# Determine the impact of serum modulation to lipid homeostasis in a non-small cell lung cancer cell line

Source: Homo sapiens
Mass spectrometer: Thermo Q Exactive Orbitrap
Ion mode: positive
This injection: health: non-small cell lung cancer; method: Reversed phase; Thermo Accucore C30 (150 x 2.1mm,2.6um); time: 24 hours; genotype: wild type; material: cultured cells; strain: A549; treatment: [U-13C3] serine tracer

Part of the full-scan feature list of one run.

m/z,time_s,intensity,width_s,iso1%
785.714,1857,2.3e5,10,-
537.535,1859,1.4e5,407,-
287.079,1864,2.3e5,518,-
297.184,1869,9.8e4,454,-
1020.988,1869,9.6e4,27,-
512.378,1869,1.1e5,324,-
240.232,1872,1.2e5,431,-
1101.051,1873,1.3e5,10,76
357.066,1873,1.2e5,212,-
482.447,1874,1.5e5,445,-
1354.368,1874,9.2e4,45,-
495.459,1875,1.3e5,804,-
1186.288,1875,1.1e5,337,-
516.292,1877,9.1e4,250,-
1292.311,1880,9.4e4,301,-
549.416,1883,9.2e4,16,-
360.362,1885,1.1e5,571,-
512.494,1885,1.1e5,191,-
301.179,1886,1.3e5,653,-
794.774,1886,9.5e4,17,-
630.331,1888,1.7e5,220,29
369.351,1890,1.7e5,10,28
754.743,1890,3.4e5,9,50
588.176,1891,1.1e5,194,-
353.266,1893,1.0e5,415,-
449.432,1905,9.8e4,256,-
539.522,1908,2.3e5,344,-
298.081,1912,1.5e5,235,-
225.043,1914,6.3e5,825,-
493.480,1918,1.1e5,343,-
332.119,1920,1.9e5,511,-
557.409,1920,1.0e5,395,-
615.449,1923,1.0e5,319,-
808.791,1927,1.2e5,11,65
269.069,1927,1.2e5,865,-
269.153,1929,1.5e5,650,-
271.169,1934,4.5e5,825,-
338.144,1935,1.8e5,959,-
381.297,1935,1.1e5,435,-
299.061,1940,5.5e5,889,-
